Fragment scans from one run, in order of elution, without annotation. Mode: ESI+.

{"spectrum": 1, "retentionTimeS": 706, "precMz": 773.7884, "peaks": [[772.0143, 47], [771.7780, 44], [771.5229, 50], [771.2835, 72], [770.5858, 37], [769.2681, 48], [768.5425, 39], [767.4998, 45], [754.5103, 40], [740.2387, 38], [728.7355, 44], [696.4631, 38], [665.4432, 89], [651.4254, 65], [621.4248, 45], [607.3970, 47], [605.3999, 53], [594.3867, 40], [593.3873, 56], [592.4996, 56], [564.3752, 38], [563.3736, 38], [549.3608, 85], [505.3401, 57], [504.8383, 49], [497.3043, 71], [491.3187, 37], [433.2774, 47], [314.2799, 41], [313.2726, 76], [239.2457, 38], [205.1406, 44], [175.1338, 100], [161.1163, 61], [157.1206, 42], [115.0763, 39]]}

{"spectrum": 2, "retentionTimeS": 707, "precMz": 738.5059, "peaks": [[738.5043, 41], [737.0023, 33], [736.7407, 62], [736.6146, 42], [736.4952, 47], [736.2416, 100], [735.9929, 36], [735.4941, 29], [733.9918, 32], [732.9984, 27], [723.4824, 80], [718.2307, 32], [709.4746, 46], [680.4661, 27], [679.4565, 48], [671.4383, 27], [665.4469, 63], [621.4139, 28], [619.4009, 29], [607.3997, 38], [593.3913, 46], [563.3770, 41], [535.3464, 31], [505.3286, 48], [491.3201, 36], [453.2900, 26], [447.2906, 29], [445.2766, 30], [439.2715, 31], [433.2790, 31], [331.2142, 32], [317.2071, 26], [233.1714, 35], [179.1121, 51], [147.1001, 32], [117.0906, 43]]}

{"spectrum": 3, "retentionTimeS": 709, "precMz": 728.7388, "peaks": [[728.7432, 100], [726.5256, 9], [726.0029, 8], [725.4913, 8], [723.7513, 8], [723.4872, 21], [723.2507, 12], [710.4679, 8], [709.4651, 10], [685.4398, 9], [679.4580, 8], [666.4444, 11], [665.4407, 14], [651.4279, 9], [649.9292, 8], [621.4178, 21], [608.4037, 11], [607.4002, 13], [569.3748, 8], [568.3730, 8], [549.3622, 12], [517.3380, 9], [506.3386, 11], [505.3357, 21], [491.3207, 12], [489.3144, 9], [482.3102, 8], [460.2951, 9], [447.2913, 11], [434.2806, 7], [295.2030, 8], [215.1342, 7], [179.1160, 10], [175.1336, 11], [161.1154, 9], [115.0757, 9]]}

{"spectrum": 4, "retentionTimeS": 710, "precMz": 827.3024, "peaks": [[827.3054, 100], [825.5592, 17], [825.3218, 15], [824.8278, 12], [824.5891, 12], [823.5445, 13], [813.5563, 11], [812.5377, 10], [811.5352, 19], [791.0281, 10], [790.7849, 16], [783.7626, 13], [781.5203, 14], [767.5139, 11], [753.4924, 15], [710.4728, 16], [709.4685, 18], [666.4502, 14], [665.4482, 10], [664.9336, 10], [651.4293, 14], [607.4030, 14], [562.8678, 11], [555.3748, 13], [549.3594, 10], [505.3388, 10], [497.8145, 11], [491.3191, 15], [417.2580, 10], [387.2429, 11], [219.1597, 14], [179.1179, 14], [175.1304, 12], [173.1201, 10], [117.0929, 16], [115.0757, 11]]}

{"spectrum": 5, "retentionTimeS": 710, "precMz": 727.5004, "peaks": [[727.4984, 100], [725.5012, 30], [725.0743, 41], [724.4857, 32], [723.4961, 74], [723.2619, 28], [710.9733, 27], [710.4724, 31], [709.4724, 56], [685.4337, 35], [679.4637, 50], [666.4486, 43], [665.4430, 68], [651.4266, 42], [621.4180, 45], [619.4064, 27], [608.4037, 27], [607.4061, 58], [576.3779, 26], [563.3760, 47], [550.3652, 27], [549.3657, 55], [546.8564, 26], [511.3379, 36], [505.3379, 42], [504.3215, 31], [491.3202, 71], [448.2932, 33], [447.2925, 39], [431.2829, 37], [208.1368, 28], [186.1249, 30], [175.1311, 47], [173.1193, 40], [161.1139, 35], [101.0769, 29]]}

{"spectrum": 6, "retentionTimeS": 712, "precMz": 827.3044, "peaks": [[827.3058, 100], [825.5726, 9], [825.3297, 13], [824.8339, 10], [824.3005, 11], [822.9027, 10], [811.5386, 13], [809.5450, 13], [790.7740, 14], [781.5425, 11], [768.5164, 12], [767.5137, 14], [723.4794, 13], [709.4702, 13], [666.4568, 10], [665.4406, 12], [651.4267, 19], [649.4180, 10], [621.4197, 12], [607.4025, 21], [593.3830, 10], [591.3800, 12], [579.3683, 10], [549.3637, 16], [540.8573, 9], [535.3527, 10], [526.3341, 10], [482.3148, 15], [447.2868, 10], [219.1557, 11], [179.1188, 9], [175.1338, 10], [173.1188, 15], [145.1233, 9], [117.0906, 13], [115.0788, 10]]}

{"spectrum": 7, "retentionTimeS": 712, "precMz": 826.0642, "peaks": [[826.0653, 91], [824.3007, 33], [823.8953, 43], [823.5637, 55], [823.2258, 66], [822.0575, 37], [811.5361, 40], [809.2848, 40], [809.0397, 30], [790.5380, 31], [783.7790, 31], [768.5142, 34], [753.5031, 38], [724.4855, 48], [723.4860, 35], [709.4673, 69], [665.4437, 100], [651.4323, 51], [637.4116, 57], [635.9218, 30], [619.9091, 30], [594.3911, 31], [593.3851, 53], [549.3651, 51], [548.3484, 40], [477.3070, 34], [473.3026, 33], [433.2751, 33], [417.2687, 30], [389.2566, 46], [375.2338, 35], [219.1616, 60], [215.1572, 32], [175.1347, 31], [161.1160, 36], [117.0925, 33]]}

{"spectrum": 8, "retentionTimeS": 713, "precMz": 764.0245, "peaks": [[764.0237, 100], [762.0101, 14], [761.7700, 21], [761.5079, 13], [760.2686, 14], [760.0219, 12], [759.7655, 23], [759.5305, 12], [759.0319, 11], [758.7777, 14], [758.5284, 12], [747.7505, 14], [747.5027, 15], [723.4850, 25], [710.4767, 11], [709.4690, 21], [666.4470, 11], [665.4430, 24], [651.4294, 22], [621.4205, 18], [607.3999, 29], [593.3909, 21], [563.3744, 15], [555.8651, 11], [549.3557, 17], [540.3498, 16], [505.3358, 23], [491.3205, 16], [477.3057, 14], [453.7991, 12], [433.2788, 17], [389.2516, 14], [179.1208, 11], [157.1219, 12], [117.0909, 13], [115.0771, 11]]}

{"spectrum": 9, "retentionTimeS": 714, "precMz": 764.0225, "peaks": [[764.0246, 100], [762.5223, 18], [762.0157, 16], [761.7596, 21], [759.7681, 29], [747.2554, 23], [737.5004, 16], [728.9984, 17], [724.4886, 16], [723.4838, 25], [710.4641, 18], [709.4742, 25], [695.4524, 19], [679.4587, 15], [665.4456, 34], [652.4286, 16], [651.4311, 23], [621.4155, 34], [607.4030, 35], [569.3742, 18], [563.3734, 32], [549.3599, 44], [535.3468, 17], [526.3376, 16], [505.3326, 33], [504.3220, 24], [491.3187, 40], [475.3082, 15], [447.2931, 37], [433.2761, 17], [389.2523, 17], [375.2397, 22], [175.1330, 21], [173.1192, 20], [117.0906, 25], [115.0771, 15]]}

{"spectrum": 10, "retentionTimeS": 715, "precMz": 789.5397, "peaks": [[789.5396, 100], [787.5302, 28], [787.2803, 35], [787.0323, 32], [785.5408, 20], [781.5218, 19], [773.0121, 17], [768.5159, 22], [765.5185, 17], [753.5000, 25], [723.4868, 28], [709.4696, 26], [695.4526, 18], [679.4509, 28], [666.4516, 16], [665.4518, 33], [651.4285, 27], [621.4134, 23], [607.4011, 27], [594.3873, 24], [593.3832, 19], [591.3878, 17], [549.3608, 25], [535.3441, 16], [505.3320, 23], [504.3264, 27], [491.3183, 27], [475.3083, 19], [447.2978, 18], [433.2789, 36], [389.2503, 23], [375.2378, 16], [231.1605, 18], [186.1226, 18], [175.1346, 25], [117.0917, 16]]}

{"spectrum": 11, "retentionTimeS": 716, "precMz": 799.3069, "peaks": [[799.3052, 51], [797.5350, 100], [797.0502, 76], [796.7921, 69], [796.5419, 60], [796.0422, 43], [795.0401, 47], [767.5123, 72], [765.5129, 42], [754.5062, 47], [753.4948, 43], [724.4823, 47], [723.4874, 79], [709.4725, 58], [665.4439, 90], [651.4254, 63], [621.4163, 45], [608.4105, 45], [607.4070, 55], [593.3860, 61], [563.3768, 48], [549.3607, 60], [539.3430, 44], [505.3336, 44], [504.3263, 47], [491.3149, 96], [461.2902, 42], [447.2881, 91], [375.2452, 42], [331.2125, 54], [175.1364, 72], [172.1083, 44], [161.1167, 60], [117.0909, 45], [115.0754, 49]]}

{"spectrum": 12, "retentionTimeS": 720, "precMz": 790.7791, "peaks": [[790.7813, 100], [789.0538, 8], [788.8079, 11], [788.5591, 13], [788.0414, 9], [787.5159, 12], [787.2886, 9], [767.5093, 9], [753.4960, 12], [723.4887, 17], [709.4742, 17], [665.4431, 12], [651.4277, 12], [642.4335, 8], [637.4114, 8], [621.4183, 10], [613.9167, 9], [607.3999, 17], [594.4014, 10], [593.3914, 8], [584.3829, 8], [563.3765, 13], [562.3628, 10], [550.3686, 9], [549.3580, 16], [535.3447, 8], [506.3345, 8], [505.3374, 15], [504.3274, 13], [475.3083, 9], [447.2947, 13], [446.2823, 9], [433.2744, 13], [233.1761, 10], [175.1310, 8], [117.0906, 13]]}

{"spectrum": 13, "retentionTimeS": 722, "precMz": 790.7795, "peaks": [[790.7809, 100], [788.8113, 8], [788.5496, 11], [788.2919, 10], [787.5346, 8], [787.2672, 7], [782.5353, 6], [781.5281, 7], [776.7606, 7], [776.2551, 7], [772.7643, 7], [767.5127, 10], [753.4896, 6], [723.4898, 8], [709.4677, 11], [678.4397, 6], [677.4448, 8], [666.4608, 7], [665.4445, 11], [651.4246, 13], [621.4151, 6], [608.4094, 9], [607.4044, 16], [593.3885, 12], [549.3597, 14], [535.3474, 7], [533.3461, 11], [511.3333, 6], [491.3199, 13], [475.3089, 7], [460.3010, 6], [447.2982, 13], [433.2772, 10], [219.1564, 6], [179.1175, 8], [117.0913, 8]]}

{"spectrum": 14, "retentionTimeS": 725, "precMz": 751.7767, "peaks": [[751.7775, 38], [749.0160, 44], [748.7675, 34], [748.5178, 57], [748.2583, 38], [736.9879, 55], [735.9803, 48], [724.4834, 39], [723.4860, 100], [721.4616, 38], [710.4743, 37], [709.4721, 36], [679.4548, 43], [665.4446, 64], [651.4346, 46], [621.4150, 69], [620.4088, 64], [607.4053, 45], [593.3891, 46], [564.3845, 38], [563.3764, 67], [549.3579, 74], [505.3295, 52], [491.3227, 50], [482.3122, 37], [460.3018, 38], [447.2934, 73], [433.2801, 48], [233.1742, 40], [230.1499, 37], [175.1329, 69], [173.1162, 53], [147.1025, 40], [117.0920, 68], [103.0764, 37]]}

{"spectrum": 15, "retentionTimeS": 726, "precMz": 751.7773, "peaks": [[750.2664, 32], [749.7672, 32], [748.5088, 60], [747.7504, 46], [739.4954, 41], [737.5040, 46], [723.4885, 61], [709.4747, 34], [695.4658, 36], [665.4384, 65], [655.4216, 32], [651.4285, 66], [648.9311, 42], [621.4257, 57], [619.3938, 34], [613.9027, 40], [607.4045, 100], [563.3730, 37], [561.3573, 40], [550.3689, 34], [549.3613, 96], [548.3601, 32], [540.3710, 32], [506.3324, 36], [505.3347, 61], [492.3233, 33], [491.3224, 56], [447.2947, 59], [389.2477, 37], [313.1992, 31], [233.1757, 33], [208.1385, 32], [186.1228, 49], [173.1179, 33], [161.1166, 37], [117.0928, 40]]}

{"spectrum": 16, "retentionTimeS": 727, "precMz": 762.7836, "peaks": [[762.7881, 77], [760.2646, 53], [760.0138, 52], [753.5018, 41], [747.7445, 43], [723.4845, 75], [709.4687, 42], [679.4599, 62], [677.4305, 50], [666.4418, 39], [665.4419, 73], [652.4372, 39], [651.4290, 62], [637.4138, 46], [621.4183, 78], [607.4073, 80], [563.3724, 78], [555.3562, 42], [549.3596, 61], [526.8418, 48], [518.3434, 56], [505.3369, 86], [504.8281, 44], [504.3248, 41], [491.3170, 77], [453.2905, 48], [447.2936, 43], [446.2855, 42], [433.2792, 60], [373.2380, 41], [281.1830, 51], [233.1755, 49], [179.1149, 47], [175.1334, 100], [157.1196, 40], [117.0911, 58]]}

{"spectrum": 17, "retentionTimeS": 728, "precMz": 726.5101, "peaks": [[724.9766, 55], [724.4854, 82], [724.2462, 36], [723.4902, 89], [723.2422, 57], [723.0070, 37], [722.2524, 48], [710.7181, 48], [710.4762, 39], [709.4652, 38], [679.4639, 69], [665.4432, 100], [651.4344, 44], [621.4186, 96], [608.4102, 41], [607.4012, 70], [593.3812, 58], [563.3754, 63], [549.3619, 40], [535.3448, 57], [506.3426, 37], [505.3349, 90], [491.3188, 70], [447.2903, 42], [433.2763, 40], [431.2729, 39], [424.2750, 39], [371.2354, 39], [331.2115, 42], [233.1719, 38], [219.1595, 40], [186.1253, 48], [175.1344, 71], [157.1032, 39], [117.0905, 40], [115.0777, 69]]}

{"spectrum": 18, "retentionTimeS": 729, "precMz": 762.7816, "peaks": [[762.7765, 80], [760.5078, 58], [759.7709, 40], [759.5264, 53], [759.2922, 42], [758.5231, 54], [737.4944, 45], [724.4910, 58], [723.4853, 78], [709.4656, 83], [695.4525, 42], [680.4622, 38], [666.4402, 49], [665.4412, 100], [651.4264, 46], [608.4020, 52], [607.4042, 80], [593.3887, 79], [563.3748, 65], [555.3598, 49], [549.3607, 98], [540.8584, 38], [535.3437, 45], [511.3337, 58], [505.3391, 67], [491.3191, 52], [482.8126, 38], [448.2934, 40], [447.2925, 77], [433.2779, 59], [389.2494, 60], [331.2072, 61], [233.1743, 41], [175.1322, 61], [117.0904, 43]]}

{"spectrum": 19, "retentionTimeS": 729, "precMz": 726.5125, "peaks": [[724.9915, 43], [724.8734, 30], [724.4949, 37], [724.0090, 38], [723.7299, 35], [723.4883, 62], [709.4652, 46], [679.4626, 53], [678.9794, 32], [666.4478, 52], [665.4507, 35], [621.4147, 70], [608.4020, 40], [607.4023, 100], [593.3826, 34], [563.3807, 56], [561.3596, 30], [549.3633, 63], [518.3439, 32], [505.3319, 44], [491.3190, 45], [482.3169, 32], [460.3052, 32], [453.2866, 31], [433.2753, 52], [430.2715, 29], [233.1745, 36], [179.1152, 31], [175.1317, 57], [173.1179, 29], [117.0926, 45]]}

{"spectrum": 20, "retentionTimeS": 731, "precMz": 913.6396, "peaks": [[913.6461, 100], [911.9971, 44], [911.6384, 48], [911.2761, 30], [910.9579, 56], [910.6276, 32], [910.2957, 27], [908.3128, 35], [891.9388, 42], [891.6102, 31], [891.2960, 28], [890.9419, 24], [875.0822, 26], [853.5920, 25], [840.5751, 30], [839.5728, 40], [782.5314, 27], [781.5321, 47], [737.5044, 76], [723.4949, 28], [679.4587, 58], [665.4473, 55], [621.4226, 53], [608.4068, 36], [607.4003, 63], [563.3778, 77], [561.3634, 28], [549.3526, 43], [505.3359, 42], [491.3153, 48], [447.2942, 52], [433.2837, 25], [186.1284, 36], [173.1141, 39], [157.1037, 26], [117.0913, 77]]}

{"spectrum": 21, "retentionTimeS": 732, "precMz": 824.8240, "peaks": [[824.8242, 81], [821.0627, 78], [811.5447, 66], [809.5571, 97], [809.0397, 67], [781.5226, 60], [767.5112, 100], [739.4989, 61], [709.4752, 68], [695.4552, 83], [666.4410, 63], [665.4409, 96], [651.4265, 89], [637.4202, 92], [607.3997, 81], [593.3873, 69], [584.3856, 86], [562.3690, 58], [555.3652, 56], [549.3560, 95], [535.3499, 63], [520.3262, 60], [505.3367, 60], [475.3085, 83], [447.2960, 88], [389.2485, 62], [259.1717, 65], [165.1149, 88], [161.1193, 70], [157.1056, 74], [143.1044, 57], [117.0907, 67], [103.0759, 56]]}

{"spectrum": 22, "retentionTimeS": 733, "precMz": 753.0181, "peaks": [[753.0178, 100], [751.2926, 44], [751.2529, 33], [751.0070, 44], [750.7517, 99], [750.5052, 67], [749.2550, 33], [748.7551, 28], [740.0100, 39], [739.7462, 38], [736.4907, 32], [736.2351, 60], [723.4874, 75], [709.4716, 47], [679.4625, 33], [665.4419, 51], [651.4253, 55], [621.4191, 62], [608.4016, 28], [607.4011, 48], [598.4028, 35], [564.3846, 45], [563.3758, 61], [562.3660, 44], [549.3638, 73], [535.3557, 31], [505.3318, 56], [491.3192, 55], [447.2935, 38], [424.2711, 34], [409.2664, 40], [389.2504, 39], [186.1245, 37], [175.1319, 35], [161.1157, 33], [117.0910, 28]]}

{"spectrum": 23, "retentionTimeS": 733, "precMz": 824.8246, "peaks": [[824.8230, 46], [822.8873, 35], [820.5688, 31], [811.5475, 64], [809.7866, 36], [809.2911, 30], [797.5187, 34], [790.7894, 32], [781.5265, 51], [767.5126, 60], [753.4982, 36], [723.4899, 49], [709.4698, 45], [695.4601, 52], [665.4431, 100], [651.4262, 53], [621.4208, 33], [607.4036, 46], [606.9005, 35], [593.3846, 56], [563.3825, 41], [562.3787, 35], [549.3646, 81], [535.3460, 35], [532.3363, 29], [505.3368, 32], [491.3216, 41], [482.3160, 40], [395.2534, 32], [375.2356, 30], [313.2028, 30], [205.1412, 31], [157.1038, 40], [143.1058, 34], [117.0908, 44], [103.0758, 47]]}

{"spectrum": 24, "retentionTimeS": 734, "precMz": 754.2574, "peaks": [[754.2596, 100], [752.0335, 8], [751.5303, 9], [751.2549, 10], [751.0076, 14], [750.7568, 7], [748.5057, 6], [739.7411, 8], [739.4923, 6], [736.4943, 8], [736.2443, 8], [735.9904, 8], [723.4899, 12], [709.4787, 6], [680.4564, 6], [665.4440, 11], [651.4246, 9], [626.9075, 7], [621.4210, 8], [608.4093, 7], [607.4028, 13], [593.3903, 11], [563.3806, 7], [549.3648, 15], [533.3439, 7], [511.8326, 6], [505.3348, 12], [504.3293, 6], [491.3171, 13], [460.2996, 7], [453.2906, 6], [447.2942, 13], [389.2529, 6], [175.1319, 10], [161.1157, 8], [143.1066, 8]]}

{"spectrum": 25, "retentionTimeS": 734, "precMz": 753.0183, "peaks": [[753.0214, 100], [751.2509, 57], [751.0041, 27], [750.7582, 51], [750.4993, 35], [748.7581, 27], [739.7475, 30], [736.4984, 37], [723.4872, 45], [709.4718, 33], [679.4621, 42], [666.4503, 36], [665.4438, 76], [651.4261, 36], [622.4207, 32], [621.4180, 62], [607.4046, 54], [593.3889, 37], [569.3801, 28], [563.3770, 44], [562.3688, 31], [549.3625, 27], [506.3390, 33], [505.3342, 31], [504.3289, 43], [491.3186, 50], [489.3219, 30], [447.2946, 32], [389.2509, 41], [219.1641, 32], [186.1237, 29], [179.1151, 36], [175.1334, 29], [161.1180, 40], [157.1260, 34], [117.0895, 38]]}

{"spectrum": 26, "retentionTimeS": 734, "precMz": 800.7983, "peaks": [[800.8027, 87], [799.0397, 23], [798.7795, 34], [798.5294, 100], [798.2842, 60], [798.2073, 33], [798.0373, 28], [797.2924, 23], [796.5499, 64], [795.5464, 23], [780.2574, 33], [767.5110, 23], [765.5181, 23], [765.2593, 28], [709.4665, 26], [651.4233, 29], [648.4316, 24], [641.4220, 24], [621.4205, 23], [607.4050, 31], [593.3842, 24], [583.3841, 26], [563.3798, 26], [561.3574, 24], [549.3684, 24], [547.3708, 27], [497.3149, 28], [492.3218, 24], [439.2733, 25], [219.1564, 24], [175.1345, 25], [161.1179, 31], [157.1026, 36], [147.1028, 26], [143.1053, 32], [117.0895, 26]]}

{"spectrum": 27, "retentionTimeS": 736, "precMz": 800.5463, "peaks": [[800.5513, 89], [799.0333, 44], [798.8788, 31], [798.7780, 78], [798.5296, 94], [798.2871, 100], [798.0375, 31], [797.0428, 36], [795.0509, 33], [781.5179, 29], [780.0076, 37], [779.7776, 31], [765.2734, 47], [753.4926, 31], [724.4957, 42], [723.4880, 44], [695.4592, 34], [679.4672, 34], [665.4429, 50], [651.4366, 38], [621.4117, 37], [607.3998, 36], [594.3882, 35], [593.3935, 39], [563.3694, 41], [549.3550, 42], [547.3527, 36], [520.3336, 28], [505.3315, 37], [491.3174, 34], [447.2938, 46], [389.2489, 35], [291.2145, 38], [175.1330, 49], [161.1166, 29], [117.0925, 35]]}

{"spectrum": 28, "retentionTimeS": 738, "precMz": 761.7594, "peaks": [[761.7607, 100], [759.5084, 50], [759.0257, 74], [758.2670, 40], [723.4872, 78], [709.4730, 65], [706.4613, 45], [695.4510, 46], [679.4496, 72], [665.4443, 87], [651.4272, 68], [626.9086, 40], [621.4191, 46], [619.3998, 40], [607.4020, 81], [598.3956, 39], [593.3832, 51], [590.3945, 44], [563.3745, 77], [549.3586, 59], [526.8477, 39], [505.3354, 65], [503.3248, 42], [491.3149, 67], [447.2901, 42], [433.2765, 64], [389.2485, 39], [375.2357, 40], [313.2013, 52], [233.1739, 72], [219.1617, 70], [175.1337, 63], [173.1189, 42], [172.1087, 43], [157.1204, 52], [117.0908, 42]]}

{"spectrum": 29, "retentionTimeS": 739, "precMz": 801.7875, "peaks": [[801.7897, 100], [799.5589, 15], [799.3110, 15], [798.7873, 31], [798.5505, 34], [798.2928, 13], [798.0337, 18], [796.3008, 13], [781.5234, 20], [766.0182, 11], [765.5115, 25], [765.0203, 11], [754.0031, 11], [736.4945, 12], [710.4775, 13], [709.4886, 12], [695.4642, 13], [679.4636, 17], [633.4235, 11], [608.4002, 15], [607.4067, 12], [549.3654, 26], [505.3307, 22], [504.6727, 11], [504.3253, 11], [446.2863, 13], [389.2554, 17], [302.2056, 11], [273.1968, 14], [179.1124, 18], [175.1334, 16], [173.1198, 15], [161.1181, 13], [117.0905, 16], [103.0747, 14], [97.0654, 11]]}

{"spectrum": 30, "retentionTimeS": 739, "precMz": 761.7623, "peaks": [[761.7578, 100], [759.7719, 18], [759.5145, 21], [758.5102, 28], [753.4922, 23], [750.4960, 18], [723.4865, 33], [721.4714, 19], [709.4736, 25], [666.4481, 20], [665.4434, 30], [651.4274, 22], [621.4188, 35], [613.3957, 20], [608.4014, 28], [607.4039, 40], [593.3851, 20], [563.3804, 32], [549.3559, 30], [540.3468, 21], [535.3460, 18], [505.3362, 20], [504.3253, 22], [491.3207, 38], [482.8202, 19], [482.3116, 20], [447.2944, 22], [389.2523, 22], [375.2375, 20], [288.1895, 18], [179.1173, 29], [175.1314, 28], [173.1157, 32], [161.1159, 27], [117.0921, 27], [115.0753, 37]]}

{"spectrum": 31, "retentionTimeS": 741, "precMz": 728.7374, "peaks": [[728.7376, 100], [726.8570, 6], [725.4887, 13], [725.2275, 9], [724.9897, 6], [723.4843, 14], [710.7196, 7], [709.4681, 5], [679.4550, 9], [665.4395, 15], [651.4295, 7], [633.4169, 6], [621.4159, 11], [619.3954, 6], [608.4017, 10], [607.4042, 9], [563.3785, 12], [562.3657, 6], [549.3609, 13], [540.3597, 9], [518.3498, 6], [505.3327, 14], [504.3266, 8], [491.3199, 14], [453.7986, 9], [447.2955, 9], [433.2778, 11], [424.7692, 6], [389.2489, 8], [375.2394, 6], [233.1747, 6], [186.1218, 9], [175.1318, 8], [173.1173, 7], [157.1223, 8], [115.0736, 6]]}

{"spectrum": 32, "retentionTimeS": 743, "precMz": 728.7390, "peaks": [[728.7380, 100], [726.5025, 7], [726.2467, 9], [725.7407, 7], [725.4843, 14], [725.2468, 10], [724.4879, 7], [723.4866, 12], [711.2219, 8], [709.4646, 11], [679.4590, 10], [677.4489, 8], [665.4468, 17], [651.4304, 10], [622.4247, 7], [621.4159, 17], [607.4052, 11], [563.3719, 14], [550.3572, 9], [549.3651, 9], [540.3530, 7], [517.3264, 7], [505.3354, 23], [491.3145, 10], [453.2947, 10], [447.2937, 10], [433.2749, 9], [389.2483, 11], [373.2320, 9], [317.2061, 7], [266.1786, 7], [244.1647, 7], [233.1747, 8], [208.1353, 8], [179.1133, 8], [117.0917, 10]]}

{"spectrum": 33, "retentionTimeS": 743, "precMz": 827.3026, "peaks": [[827.3066, 100], [825.5585, 9], [825.3201, 7], [825.0883, 12], [824.8308, 7], [824.5732, 8], [823.5502, 7], [822.0681, 8], [821.5767, 7], [811.5387, 8], [810.0377, 7], [791.0205, 11], [790.7824, 6], [790.5318, 6], [768.5121, 6], [754.5145, 8], [723.4940, 6], [695.4564, 5], [665.4423, 9], [664.9366, 6], [651.4299, 9], [621.4212, 8], [619.4185, 5], [613.4066, 7], [607.4089, 6], [593.3915, 10], [549.3607, 7], [517.3409, 6], [492.3186, 6], [491.3112, 8], [453.7997, 5], [447.2884, 7], [433.2781, 8], [424.7740, 5], [389.2440, 6], [103.0767, 8]]}

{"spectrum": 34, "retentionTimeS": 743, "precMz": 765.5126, "peaks": [[765.5159, 100], [763.7770, 15], [763.0242, 9], [762.7862, 7], [762.5091, 9], [762.2598, 11], [762.0131, 16], [761.7556, 19], [759.5156, 9], [753.4921, 9], [750.9979, 9], [737.4925, 8], [728.7348, 9], [723.4850, 9], [710.5957, 8], [709.4680, 16], [679.4563, 7], [666.4412, 10], [665.4453, 7], [651.4307, 7], [637.4191, 7], [621.4201, 12], [607.4006, 14], [593.3878, 9], [563.3808, 9], [562.3636, 7], [561.3608, 9], [549.3611, 8], [505.3326, 11], [504.8314, 8], [491.3230, 10], [437.2844, 8], [237.1564, 7], [233.1762, 8], [117.0918, 9], [115.0741, 8]]}

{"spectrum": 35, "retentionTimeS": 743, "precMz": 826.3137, "peaks": [[826.3183, 100], [824.5591, 21], [824.0476, 27], [823.8010, 23], [823.5717, 26], [822.3120, 29], [812.5460, 21], [811.5399, 22], [809.0327, 20], [791.0400, 26], [791.0262, 23], [790.7787, 61], [781.5303, 32], [767.5131, 21], [754.4938, 21], [723.4818, 19], [709.4695, 39], [679.4662, 19], [651.4252, 20], [607.4058, 30], [593.3851, 29], [579.3717, 21], [577.3625, 24], [549.3610, 24], [477.2986, 19], [453.2937, 20], [447.2878, 26], [433.2773, 22], [366.2290, 26], [357.2321, 19], [175.1341, 29], [173.1168, 20], [172.1075, 23], [161.1174, 25], [150.0952, 23], [117.0901, 24]]}

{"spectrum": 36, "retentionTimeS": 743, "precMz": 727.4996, "peaks": [[727.4972, 100], [725.9865, 28], [725.4873, 45], [725.2388, 66], [725.0867, 36], [724.9803, 63], [724.4918, 31], [724.2522, 36], [723.4857, 85], [722.9868, 41], [709.4726, 34], [679.4608, 41], [666.4474, 38], [665.4459, 33], [621.4181, 55], [607.3991, 50], [593.3802, 59], [563.3755, 56], [562.3584, 31], [549.3547, 28], [535.3480, 36], [518.8381, 31], [511.8313, 28], [511.3400, 27], [505.3335, 57], [491.3167, 41], [453.2907, 33], [447.2935, 44], [433.2763, 31], [424.2720, 38], [403.2544, 30], [389.2550, 28], [244.1612, 38], [179.1145, 39], [173.1173, 42], [161.1172, 34]]}

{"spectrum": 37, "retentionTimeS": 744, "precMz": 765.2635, "peaks": [[765.2662, 100], [763.0487, 7], [762.7817, 13], [762.5226, 8], [762.2613, 9], [762.0128, 20], [761.7603, 22], [761.5106, 10], [759.7675, 7], [759.5244, 7], [747.4885, 7], [737.5031, 7], [728.7369, 7], [723.4922, 10], [709.4714, 10], [679.4581, 11], [666.4434, 8], [665.4476, 17], [651.4247, 8], [637.4169, 9], [621.4155, 12], [607.4047, 14], [593.3890, 7], [564.3814, 9], [563.3766, 15], [549.3646, 7], [533.3463, 10], [505.3366, 9], [491.3181, 7], [439.2754, 7], [389.2509, 7], [313.1998, 9], [175.1324, 8], [161.1189, 9], [115.0760, 8], [99.0820, 8]]}

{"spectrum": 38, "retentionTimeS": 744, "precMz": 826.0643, "peaks": [[826.0653, 100], [824.3027, 32], [824.0526, 40], [823.8887, 26], [823.8105, 37], [823.5555, 47], [823.3058, 34], [823.0706, 27], [811.5394, 26], [809.2909, 38], [809.0470, 26], [791.0231, 36], [790.7822, 56], [790.5209, 32], [767.5157, 31], [753.4921, 38], [737.4943, 28], [723.4860, 33], [709.4786, 42], [695.4512, 34], [665.4457, 31], [651.4262, 44], [637.4117, 31], [635.4155, 26], [613.8995, 31], [607.3953, 54], [593.3923, 30], [577.3677, 29], [563.3729, 40], [535.3449, 41], [491.3168, 28], [175.1331, 47], [161.1169, 25], [157.1236, 26], [147.1003, 34], [117.0928, 24]]}

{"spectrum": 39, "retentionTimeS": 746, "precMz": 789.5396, "peaks": [[789.5416, 100], [787.5355, 22], [787.2890, 31], [786.0319, 22], [785.7830, 19], [785.5404, 29], [781.5258, 33], [773.0131, 21], [767.5141, 23], [754.5043, 27], [753.5051, 20], [723.4872, 30], [709.4694, 43], [679.4509, 22], [677.4437, 23], [666.4465, 19], [665.4450, 47], [651.4286, 32], [637.4183, 19], [621.4210, 30], [607.4006, 45], [593.3866, 32], [584.8805, 22], [563.3782, 38], [549.3605, 41], [533.3446, 23], [504.3256, 20], [491.3221, 31], [453.2943, 21], [447.2917, 32], [417.2667, 28], [389.2515, 20], [179.1149, 20], [173.1180, 20], [117.0926, 19], [115.0761, 22]]}

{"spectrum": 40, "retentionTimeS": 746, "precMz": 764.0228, "peaks": [[764.0219, 77], [762.2634, 87], [762.0054, 78], [761.7601, 100], [761.5106, 42], [761.3755, 20], [761.2729, 18], [760.7698, 26], [760.5211, 37], [760.2632, 29], [758.5345, 22], [747.9966, 20], [747.4976, 18], [737.5103, 24], [723.4842, 33], [709.4606, 25], [679.4595, 28], [665.4407, 52], [651.4269, 49], [621.4155, 19], [619.4031, 18], [607.4090, 21], [593.3910, 17], [549.3593, 37], [540.3505, 17], [535.3452, 20], [511.3394, 17], [491.3193, 27], [447.2971, 32], [446.7918, 24], [389.2511, 25], [233.1765, 23], [219.1576, 22], [208.1353, 18], [179.1170, 22], [173.1165, 29]]}

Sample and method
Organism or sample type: Cyanobacteria
MS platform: maXis
Data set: Cyanobacteria Plate 32 33 34
MassIVE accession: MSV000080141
